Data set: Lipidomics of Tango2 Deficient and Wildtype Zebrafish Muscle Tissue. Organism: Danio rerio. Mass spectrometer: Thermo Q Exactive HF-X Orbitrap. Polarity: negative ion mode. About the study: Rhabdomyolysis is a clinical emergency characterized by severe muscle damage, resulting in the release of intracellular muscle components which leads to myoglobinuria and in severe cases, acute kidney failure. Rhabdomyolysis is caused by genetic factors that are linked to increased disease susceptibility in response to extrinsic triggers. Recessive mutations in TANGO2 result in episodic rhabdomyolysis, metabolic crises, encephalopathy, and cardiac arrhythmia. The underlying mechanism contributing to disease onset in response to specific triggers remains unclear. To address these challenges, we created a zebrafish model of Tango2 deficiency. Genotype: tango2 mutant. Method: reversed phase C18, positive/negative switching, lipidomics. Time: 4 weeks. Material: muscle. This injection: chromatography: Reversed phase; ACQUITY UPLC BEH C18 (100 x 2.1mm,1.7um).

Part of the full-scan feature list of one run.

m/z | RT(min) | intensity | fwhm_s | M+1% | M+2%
496.1040 | 4.85 | 2.7e5 | 36 | - | -
245.0795 | 4.85 | 2.2e5 | 25 | - | -
516.1281 | 4.88 | 3.0e6 | 17 | 23 | 102
395.3539 | 4.88 | 9.1e5 | 21 | 32 | -
550.1752 | 4.88 | 7.3e5 | 17 | - | -
500.2089 | 4.88 | 7.0e5 | 16 | - | -
380.1626 | 4.88 | 4.5e5 | 13 | - | -
502.0844 | 4.88 | 3.5e5 | 14 | - | -
492.1765 | 4.88 | 2.6e5 | 10 | - | -
367.0350 | 4.88 | 2.4e5 | 94 | - | -
446.0659 | 4.88 | 2.4e5 | 9 | - | -
862.5388 | 4.88 | 2.4e5 | 20 | - | -
415.2086 | 4.88 | 2.3e5 | 13 | - | -
839.0933 | 4.88 | 2.2e5 | 8 | - | -
461.1173 | 4.90 | 1.8e6 | 16 | 42 | 34
735.5844 | 4.90 | 7.1e5 | 47 | 45 | -
500.0869 | 4.90 | 4.7e5 | 17 | - | -
371.0663 | 4.90 | 3.9e5 | 13 | - | -
794.0770 | 4.90 | 3.3e5 | 132 | - | -
725.6437 | 4.90 | 3.3e5 | 34 | - | -
470.1612 | 4.90 | 3.2e5 | 11 | - | -
341.0034 | 4.90 | 3.0e5 | 141 | - | -
769.5319 | 4.92 | 3.1e6 | 11 | 45 | 15
279.2336 | 4.92 | 2.3e6 | 14 | 15 | -
450.1043 | 4.92 | 7.5e5 | 13 | - | -
762.6028 | 4.92 | 4.8e5 | 23 | - | -
405.1062 | 4.92 | 4.1e5 | 11 | - | -
521.0223 | 4.92 | 3.9e5 | 37 | - | -
548.2989 | 4.92 | 3.5e5 | 13 | - | -
466.1679 | 4.92 | 3.0e5 | 10 | - | -
864.5169 | 4.92 | 2.6e5 | 9 | - | -
841.5323 | 4.95 | 3.3e6 | 10 | 53 | 19
283.2648 | 4.95 | 9.4e5 | 29 | - | -
491.1886 | 4.95 | 5.9e5 | 14 | - | -
425.1241 | 4.95 | 5.6e5 | 10 | - | -
452.1008 | 4.95 | 4.6e5 | 13 | - | -
301.6741 | 4.95 | 4.2e5 | 39 | - | -
422.1241 | 4.95 | 3.0e5 | 10 | - | -
535.4379 | 4.95 | 2.9e5 | 13 | - | -
419.1255 | 4.95 | 2.8e5 | 10 | - | -
483.4069 | 4.95 | 2.4e5 | 9 | - | -
326.1879 | 4.95 | 2.3e5 | 11 | - | -
444.0693 | 4.97 | 2.8e6 | 16 | - | -
379.1594 | 4.97 | 2.2e6 | 13 | - | -
218.9037 | 4.97 | 1.2e6 | 14 | - | -
745.6120 | 4.97 | 8.3e5 | 24 | 53 | -
584.1548 | 4.97 | 4.5e5 | 16 | - | -
464.1561 | 4.97 | 3.6e5 | 10 | - | -
423.1238 | 4.97 | 3.6e5 | 11 | - | -
479.4116 | 4.97 | 3.5e5 | 73 | - | -
219.8916 | 4.97 | 3.2e5 | 18 | - | -
548.1781 | 5.00 | 1.3e6 | 14 | 33 | -
527.1661 | 5.00 | 8.2e5 | 17 | - | -
586.1524 | 5.00 | 5.2e5 | 13 | - | -
485.1996 | 5.00 | 4.0e5 | 13 | - | -
551.1788 | 5.00 | 3.7e5 | 9 | - | -
207.1389 | 5.00 | 3.6e5 | 101 | - | -
418.1597 | 5.00 | 3.5e5 | 11 | - | -
385.0098 | 5.00 | 2.5e5 | 27 | - | -
425.3645 | 5.02 | 6.9e5 | 18 | 41 | -
507.3297 | 5.02 | 2.5e5 | 11 | - | -
397.3694 | 5.02 | 2.4e5 | 17 | - | -
861.6213 | 5.02 | 2.3e5 | 23 | - | -
414.1663 | 5.04 | 3.4e6 | 14 | 27 | 64
523.1721 | 5.04 | 2.7e6 | 14 | 29 | 101
863.5470 | 5.04 | 1.0e6 | 23 | - | -
486.1886 | 5.04 | 4.7e5 | 13 | - | -
921.1725 | 5.04 | 3.8e5 | 218 | - | -
413.1593 | 5.04 | 3.1e5 | 10 | - | -
417.1660 | 5.07 | 3.9e5 | 16 | - | -
461.0031 | 5.07 | 3.3e5 | 85 | - | -
297.2436 | 5.07 | 2.6e5 | 33 | - | -
839.0902 | 5.07 | 2.2e5 | 29 | - | -
813.0728 | 5.09 | 3.4e5 | 21 | - | -
344.9965 | 5.09 | 2.7e5 | 14 | - | -
301.6896 | 5.11 | 3.8e5 | 39 | - | -
436.0277 | 5.11 | 2.4e5 | 16 | - | -
506.1667 | 5.14 | 2.4e5 | 13 | - | -
460.1549 | 5.14 | 2.2e5 | 16 | - | -
741.4993 | 5.16 | 6.2e5 | 9 | 65 | -
242.1761 | 5.16 | 4.1e5 | 18 | - | -
809.1001 | 5.16 | 2.2e5 | 29 | - | -
492.0877 | 5.18 | 6.9e5 | 12 | 31 | 36
402.0592 | 5.18 | 3.4e5 | 24 | - | -
796.0853 | 5.18 | 3.2e5 | 39 | - | -
263.8896 | 5.18 | 2.3e5 | 9 | - | -
465.3955 | 5.21 | 3.2e5 | 30 | - | -
524.3006 | 5.21 | 2.4e5 | 21 | - | -
235.9261 | 5.21 | 2.4e5 | 31 | - | -
817.5316 | 5.23 | 1.9e6 | 21 | 52 | 22
329.2489 | 5.23 | 7.1e5 | 13 | - | -
490.0913 | 5.23 | 6.9e5 | 10 | - | -
355.2651 | 5.26 | 9.4e5 | 10 | 27 | -
518.1040 | 5.26 | 9.4e5 | 12 | 36 | 40
516.1072 | 5.26 | 8.0e5 | 12 | 30 | -
509.4220 | 5.26 | 6.3e5 | 10 | - | -
305.2486 | 5.26 | 4.1e5 | 13 | - | -
470.0846 | 5.28 | 8.6e5 | 15 | 29 | -
466.0911 | 5.31 | 3.0e6 | 12 | 24 | 90
783.5488 | 5.31 | 5.1e5 | 15 | - | -
1007.2624 | 5.31 | 2.8e5 | 13 | - | -
221.8887 | 5.31 | 2.4e5 | 22 | - | -
526.1022 | 5.31 | 2.4e5 | 7 | - | -
432.1236 | 5.31 | 2.3e5 | 18 | - | -
493.1118 | 5.31 | 2.3e5 | 22 | - | -
405.1740 | 5.33 | 3.7e5 | 10 | - | -
367.1585 | 5.33 | 3.7e5 | 12 | - | -
428.0754 | 5.35 | 1.5e6 | 19 | 24 | 104
432.0691 | 5.35 | 6.2e5 | 19 | - | -
431.0123 | 5.35 | 3.7e5 | 82 | - | -
1765.9553 | 5.35 | 3.0e5 | 58 | - | -
267.2332 | 5.35 | 2.3e5 | 13 | - | -
228.9692 | 5.35 | 2.2e5 | 15 | - | -
468.1510 | 5.38 | 6.0e5 | 25 | - | -
494.3621 | 5.38 | 4.1e5 | 12 | - | -
554.3845 | 5.38 | 2.5e5 | 12 | - | -
906.1907 | 5.38 | 2.5e5 | 13 | - | -
434.0264 | 5.40 | 2.8e5 | 15 | - | -
813.0727 | 5.40 | 2.5e5 | 13 | - | -
320.9966 | 5.40 | 2.5e5 | 144 | - | -
862.5822 | 5.43 | 5.4e5 | 9 | - | -
470.1480 | 5.43 | 4.8e5 | 19 | - | -
862.5279 | 5.43 | 4.2e5 | 39 | - | -
395.1218 | 5.43 | 3.7e5 | 31 | - | -
504.1279 | 5.43 | 2.7e5 | 13 | - | -
223.0283 | 5.45 | 3.2e5 | 108 | - | -
206.9725 | 5.45 | 2.9e5 | 64 | - | -
524.3010 | 5.45 | 2.4e5 | 6 | - | -
296.9969 | 5.45 | 2.3e5 | 12 | - | -
248.9958 | 5.47 | 2.2e5 | 16 | - | -
464.3155 | 5.50 | 2.8e6 | 13 | 26 | -
221.8426 | 5.50 | 1.5e6 | 208 | - | -
365.0035 | 5.50 | 2.5e5 | 6 | - | -
245.0795 | 5.50 | 2.4e5 | 25 | - | -
1365.9811 | 5.52 | 3.2e5 | 63 | - | -
263.8897 | 5.52 | 2.6e5 | 16 | - | -
481.4268 | 5.55 | 2.9e5 | 22 | - | -
577.3463 | 5.55 | 2.7e5 | 10 | - | -
405.0156 | 5.55 | 2.3e5 | 18 | - | -
463.2892 | 5.55 | 2.2e5 | 12 | - | -
755.5168 | 5.57 | 9.6e5 | 12 | 48 | -
415.0171 | 5.57 | 2.2e5 | 19 | - | -
855.0936 | 5.57 | 2.2e5 | 31 | - | -
499.3651 | 5.60 | 6.9e5 | 16 | 45 | -
456.0875 | 5.60 | 2.9e5 | 13 | - | -
919.1686 | 5.60 | 2.4e5 | 19 | - | -
481.2024 | 5.62 | 4.6e5 | 12 | - | -
454.0908 | 5.65 | 3.1e5 | 10 | - | -
225.7984 | 5.65 | 2.7e5 | 20 | - | -
466.3312 | 5.67 | 1.0e6 | 13 | 25 | -
301.6747 | 5.67 | 3.4e5 | 15 | - | -
301.6915 | 5.67 | 2.8e5 | 9 | - | -
612.0397 | 5.67 | 2.5e5 | 9 | - | -
495.1071 | 5.70 | 2.4e5 | 9 | - | -
496.1020 | 5.72 | 9.8e5 | 15 | 35 | 54
266.9867 | 5.72 | 2.6e5 | 82 | - | -
493.1112 | 5.72 | 2.5e5 | 12 | - | -
839.0930 | 5.74 | 2.6e5 | 19 | - | -
263.8894 | 5.74 | 2.5e5 | 10 | - | -
815.5170 | 5.77 | 3.1e5 | 13 | - | -
819.5480 | 5.79 | 1.2e6 | 9 | 41 | -
491.0498 | 5.79 | 2.5e5 | 13 | - | -
1134.2410 | 5.84 | 2.8e5 | 9 | - | -
584.2269 | 5.84 | 2.4e5 | 9 | - | -
781.5319 | 5.87 | 1.7e6 | 10 | 44 | -
636.3403 | 5.87 | 6.9e5 | 9 | - | -
497.4224 | 5.87 | 6.4e5 | 22 | - | -
218.9800 | 5.87 | 2.6e5 | 10 | - | -
428.1012 | 5.89 | 1.4e6 | 10 | - | -
440.1563 | 5.89 | 1.3e6 | 11 | 27 | 58
395.1255 | 5.89 | 1.3e6 | 14 | - | -
398.1245 | 5.89 | 1.2e6 | 13 | - | -
476.0866 | 5.89 | 9.6e5 | 11 | 24 | 64
381.1068 | 5.89 | 9.4e5 | 11 | - | -
371.1534 | 5.89 | 5.5e5 | 10 | - | -
353.1641 | 5.89 | 5.5e5 | 10 | - | -
430.1141 | 5.89 | 4.4e5 | 13 | - | -
747.6207 | 5.89 | 4.4e5 | 17 | - | -
1136.2434 | 5.89 | 3.7e5 | 9 | - | -
656.3984 | 5.89 | 3.6e5 | 7 | - | -
651.4280 | 5.89 | 3.4e5 | 6 | - | -
638.3381 | 5.89 | 3.2e5 | 7 | - | -
235.9262 | 5.89 | 2.8e5 | 45 | - | -
426.1046 | 5.91 | 2.2e6 | 11 | - | -
255.2335 | 5.91 | 2.0e6 | 13 | - | -
399.1234 | 5.91 | 1.3e6 | 12 | - | -
414.0800 | 5.91 | 1.1e6 | 11 | - | -
374.1333 | 5.91 | 1.0e6 | 11 | - | -
433.1139 | 5.91 | 8.8e5 | 12 | - | -
446.1614 | 5.91 | 5.5e5 | 10 | - | -
463.4167 | 5.91 | 5.0e5 | 17 | - | -
383.1034 | 5.91 | 5.0e5 | 10 | - | -
217.8654 | 5.91 | 3.8e5 | 23 | - | -
864.5390 | 5.91 | 3.6e5 | 16 | - | -
851.1066 | 5.91 | 3.4e5 | 47 | - | -
439.3802 | 5.91 | 3.3e5 | 10 | - | -
409.3696 | 5.91 | 3.1e5 | 23 | - | -
732.4641 | 5.94 | 9.0e5 | 11 | - | -
339.1634 | 5.94 | 5.3e5 | 12 | - | -
523.4383 | 5.94 | 3.6e5 | 14 | - | -
339.2105 | 5.94 | 3.0e5 | 9 | - | -
231.9177 | 5.94 | 2.9e5 | 12 | - | -
535.4747 | 5.94 | 2.1e5 | 12 | - | -
401.1241 | 5.96 | 2.1e6 | 11 | 17 | 46
479.4117 | 5.96 | 1.5e6 | 20 | 27 | -
400.1250 | 5.96 | 9.2e5 | 12 | - | -
725.6436 | 5.96 | 9.0e5 | 21 | - | -
441.2537 | 5.96 | 8.1e5 | 19 | - | -
662.3551 | 5.96 | 7.7e5 | 6 | - | -
481.4274 | 5.96 | 7.4e5 | 20 | 39 | -
397.1233 | 5.96 | 6.2e5 | 12 | - | -
215.8685 | 5.96 | 6.2e5 | 20 | - | -
425.2585 | 5.96 | 6.0e5 | 19 | - | -
469.2847 | 5.96 | 4.0e5 | 9 | - | -
523.4745 | 5.96 | 3.9e5 | 10 | - | -
481.0095 | 5.96 | 3.2e5 | 68 | - | -
607.4961 | 5.96 | 2.8e5 | 12 | - | -
481.3337 | 5.96 | 2.6e5 | 16 | - | -
735.5842 | 5.99 | 1.9e6 | 17 | 65 | -
231.9320 | 5.99 | 1.7e6 | 17 | - | -
397.2274 | 5.99 | 1.6e6 | 16 | - | -
219.8919 | 5.99 | 1.3e6 | 19 | - | -
221.8889 | 5.99 | 1.3e6 | 19 | - | -
746.6160 | 5.99 | 1.3e6 | 24 | - | -
294.1831 | 5.99 | 1.0e6 | 16 | - | -
312.1723 | 5.99 | 6.8e5 | 14 | - | -
715.6151 | 5.99 | 6.6e5 | 19 | 61 | 44
763.6089 | 5.99 | 6.3e5 | 21 | - | -
485.2798 | 5.99 | 6.1e5 | 13 | - | -
207.8367 | 5.99 | 5.9e5 | 17 | - | -
223.8858 | 5.99 | 5.9e5 | 19 | - | -
357.2804 | 5.99 | 5.5e5 | 9 | - | -
655.4457 | 5.99 | 5.1e5 | 17 | - | -
682.4146 | 5.99 | 4.7e5 | 6 | - | -
279.1637 | 5.99 | 2.9e5 | 9 | - | -
295.1752 | 5.99 | 2.8e5 | 9 | - | -
232.9317 | 5.99 | 2.5e5 | 7 | - | -
297.1532 | 6.01 | 7.4e5 | 16 | - | -
205.8396 | 6.01 | 5.4e5 | 23 | - | -
521.4588 | 6.01 | 3.7e5 | 21 | - | -
501.0160 | 6.01 | 3.2e5 | 89 | - | -
837.0924 | 6.01 | 3.1e5 | 103 | - | -
373.0100 | 6.01 | 2.8e5 | 14 | - | -
218.8974 | 6.03 | 1.3e6 | 37 | - | -
321.2111 | 6.03 | 1.2e6 | 16 | - | -
433.3330 | 6.03 | 6.9e5 | 11 | - | -
401.1506 | 6.03 | 5.1e5 | 11 | - | -
456.1137 | 6.03 | 5.1e5 | 14 | - | -
726.6480 | 6.03 | 4.7e5 | 29 | - | -
551.4702 | 6.03 | 4.7e5 | 21 | - | -
698.4019 | 6.03 | 4.7e5 | 8 | - | -
595.4965 | 6.03 | 4.5e5 | 9 | - | -
411.2068 | 6.03 | 4.3e5 | 7 | - | -
503.1055 | 6.03 | 3.5e5 | 10 | - | -
593.4799 | 6.03 | 3.4e5 | 13 | - | -
409.2637 | 6.03 | 3.3e5 | 7 | - | -
451.0187 | 6.03 | 3.3e5 | 62 | - | -
297.2434 | 6.03 | 2.7e5 | 14 | - | -
577.4865 | 6.03 | 2.5e5 | 17 | - | -
353.2012 | 6.06 | 3.1e6 | 16 | 16 | -
325.1851 | 6.06 | 2.9e6 | 16 | 21 | -
427.1396 | 6.06 | 2.6e6 | 11 | 29 | 44
311.1695 | 6.06 | 2.6e6 | 16 | - | -
466.1719 | 6.06 | 2.4e6 | 13 | 21 | 65
745.6123 | 6.06 | 2.4e6 | 21 | - | -
440.0959 | 6.06 | 2.2e6 | 11 | - | -
688.3717 | 6.06 | 2.2e6 | 11 | 38 | 59
425.1393 | 6.06 | 1.9e6 | 11 | - | -
473.2837 | 6.06 | 1.9e6 | 21 | 37 | -
798.5664 | 6.06 | 1.7e6 | 10 | 32 | -
339.2006 | 6.06 | 1.6e6 | 17 | 21 | -
426.1406 | 6.06 | 1.5e6 | 11 | - | -
337.2064 | 6.06 | 1.4e6 | 17 | - | -
381.2324 | 6.06 | 1.4e6 | 13 | 21 | -
477.3053 | 6.06 | 1.4e6 | 11 | - | -
472.1775 | 6.06 | 1.1e6 | 13 | - | -
762.6023 | 6.06 | 1.1e6 | 17 | - | -
397.1695 | 6.06 | 1.0e6 | 7 | - | -
708.4289 | 6.06 | 1.0e6 | 11 | 66 | -
737.5849 | 6.06 | 8.9e5 | 16 | 38 | -
457.1297 | 6.06 | 8.8e5 | 10 | - | -
456.1311 | 6.06 | 8.1e5 | 14 | - | -
462.1491 | 6.06 | 7.1e5 | 11 | - | -
379.1798 | 6.06 | 6.9e5 | 10 | - | -
365.1793 | 6.06 | 6.6e5 | 11 | - | -
537.4538 | 6.06 | 5.9e5 | 20 | - | -
461.1318 | 6.06 | 5.8e5 | 7 | - | -
491.3212 | 6.06 | 5.4e5 | 14 | - | -
402.1456 | 6.06 | 5.4e5 | 13 | - | -
495.4429 | 6.06 | 5.4e5 | 17 | - | -
681.0464 | 6.06 | 4.3e5 | 119 | - | -
365.2374 | 6.06 | 4.0e5 | 13 | - | -
529.3050 | 6.06 | 4.0e5 | 16 | - | -
229.9206 | 6.06 | 4.0e5 | 16 | - | -
417.2247 | 6.06 | 3.7e5 | 6 | - | -
216.9892 | 6.06 | 3.5e5 | 17 | - | -
365.2257 | 6.06 | 3.4e5 | 11 | - | -
391.2251 | 6.06 | 3.2e5 | 8 | - | -
486.2296 | 6.06 | 3.0e5 | 10 | - | -
424.1402 | 6.08 | 2.0e6 | 11 | - | -
421.1412 | 6.08 | 1.7e6 | 13 | 26 | 52
407.1220 | 6.08 | 1.5e6 | 13 | 41 | 49
459.1301 | 6.08 | 1.4e6 | 9 | - | -
458.1309 | 6.08 | 7.4e5 | 8 | - | -
863.5100 | 6.08 | 7.3e5 | 11 | - | -
511.4376 | 6.08 | 3.5e5 | 27 | - | -
426.1213 | 6.08 | 3.5e5 | 13 | - | -
488.1867 | 6.08 | 3.1e5 | 57 | - | -
553.4848 | 6.08 | 3.0e5 | 16 | - | -
398.2303 | 6.08 | 2.9e5 | 16 | - | -
449.2007 | 6.08 | 2.9e5 | 8 | - | -
400.1485 | 6.10 | 1.7e6 | 11 | - | -
502.1026 | 6.10 | 1.3e6 | 16 | - | -
646.4291 | 6.10 | 6.7e5 | 11 | - | -
223.8393 | 6.10 | 3.9e5 | 64 | - | -
341.0034 | 6.10 | 2.9e5 | 50 | - | -
264.9910 | 6.10 | 2.5e5 | 11 | - | -
453.3961 | 6.13 | 2.8e6 | 14 | 34 | -
493.4276 | 6.13 | 1.3e6 | 17 | 36 | -
504.0995 | 6.13 | 8.5e5 | 14 | - | -
743.5989 | 6.13 | 3.2e5 | 21 | - | -
510.1176 | 6.15 | 3.3e6 | 8 | 24 | 84
514.1112 | 6.15 | 9.1e5 | 7 | - | -
862.6084 | 6.17 | 9.9e5 | 20 | 36 | -
259.8163 | 6.17 | 6.6e5 | 86 | - | -
863.5509 | 6.20 | 5.1e5 | 10 | - | -
888.0665 | 6.20 | 3.9e5 | 28 | - | -
813.0724 | 6.22 | 3.1e5 | 18 | - | -
791.5165 | 6.25 | 2.3e6 | 17 | 57 | -
669.4602 | 6.25 | 2.0e6 | 16 | 35 | -
508.1826 | 6.25 | 4.8e5 | 11 | - | -
216.9830 | 6.25 | 3.4e5 | 48 | - | -
227.7956 | 6.25 | 2.7e5 | 23 | - | -
767.5171 | 6.27 | 5.7e5 | 13 | - | -
472.1008 | 6.27 | 4.5e5 | 7 | - | -
510.1797 | 6.27 | 3.3e5 | 10 | - | -
906.1919 | 6.27 | 3.0e5 | 8 | - | -
373.0101 | 6.27 | 2.5e5 | 10 | - | -
468.1070 | 6.29 | 1.6e6 | 10 | 17 | 82
321.8143 | 6.29 | 3.4e5 | 68 | - | -
910.4613 | 6.29 | 3.0e5 | 7 | - | -
837.5205 | 6.32 | 9.1e5 | 7 | 55 | -
919.4776 | 6.32 | 7.1e5 | 48 | 54 | -
758.4790 | 6.32 | 6.1e5 | 15 | 43 | -
827.4919 | 6.32 | 5.2e5 | 14 | - | -
245.0797 | 6.32 | 2.4e5 | 15 | - | -
862.6230 | 6.34 | 8.2e5 | 7 | - | -
794.5353 | 6.34 | 4.9e5 | 16 | - | -
225.7984 | 6.34 | 3.8e5 | 59 | - | -
411.0060 | 6.34 | 3.4e5 | 145 | - | -
437.4009 | 6.36 | 1.0e6 | 18 | - | -
1075.0789 | 6.36 | 2.5e5 | 32 | - | -
482.1670 | 6.39 | 2.8e6 | 11 | 23 | 51
409.1379 | 6.39 | 1.8e6 | 11 | 21 | 65
520.1407 | 6.39 | 1.2e6 | 11 | 29 | 28
518.1438 | 6.39 | 1.2e6 | 11 | - | -
853.5077 | 6.39 | 1.0e6 | 14 | 56 | 61
880.5260 | 6.39 | 4.8e5 | 22 | - | -
1615.0894 | 6.39 | 3.6e5 | 7 | - | -
936.4759 | 6.39 | 3.5e5 | 7 | - | -
486.1614 | 6.39 | 2.2e5 | 7 | - | -
863.5385 | 6.41 | 1.6e6 | 7 | 51 | -
863.5767 | 6.41 | 5.5e5 | 11 | - | -
847.5636 | 6.41 | 5.2e5 | 11 | - | -
353.0037 | 6.41 | 2.8e5 | 10 | - | -
521.0218 | 6.41 | 2.8e5 | 34 | - | -
361.0094 | 6.43 | 2.5e5 | 42 | - | -
412.1384 | 6.43 | 2.4e5 | 8 | - | -
332.9972 | 6.43 | 2.3e5 | 48 | - | -
430.0911 | 6.46 | 3.0e6 | 12 | 26 | 107
369.1745 | 6.46 | 1.1e6 | 11 | 19 | -
434.0847 | 6.46 | 9.8e5 | 15 | - | -
560.0425 | 6.46 | 3.3e5 | 97 | - | -
218.9798 | 6.46 | 3.0e5 | 71 | - | -
525.4537 | 6.46 | 2.7e5 | 11 | - | -
861.6125 | 6.46 | 2.6e5 | 18 | - | -
242.1763 | 6.46 | 2.3e5 | 26 | - | -
507.3703 | 6.48 | 1.1e6 | 11 | 31 | -
255.2332 | 6.48 | 5.4e5 | 11 | - | -
269.2488 | 6.48 | 4.9e5 | 18 | - | -
734.4792 | 6.48 | 4.9e5 | 12 | 59 | -
823.0765 | 6.48 | 3.8e5 | 21 | - | -
474.2870 | 6.48 | 2.9e5 | 10 | - | -
440.1199 | 6.48 | 2.8e5 | 5 | - | -
577.4863 | 6.48 | 2.6e5 | 15 | - | -
420.9908 | 6.48 | 2.5e5 | 55 | - | -
381.3383 | 6.48 | 2.3e5 | 28 | - | -
399.0071 | 6.48 | 2.2e5 | 21 | - | -
490.1026 | 6.50 | 3.4e5 | 12 | - | -
219.8456 | 6.52 | 2.2e6 | 210 | - | -
257.8197 | 6.52 | 1.5e6 | 80 | - | -
577.3765 | 6.52 | 4.1e5 | 9 | - | -
465.4328 | 6.52 | 2.9e5 | 7 | - | -
220.8453 | 6.52 | 2.5e5 | 16 | - | -
255.8227 | 6.55 | 1.6e6 | 77 | - | -
668.2124 | 6.55 | 1.5e6 | 11 | 49 | 89
427.3224 | 6.55 | 6.2e5 | 12 | - | -
672.2085 | 6.55 | 4.9e5 | 10 | - | -
495.1093 | 6.55 | 2.8e5 | 10 | - | -
493.1130 | 6.55 | 2.3e5 | 7 | - | -
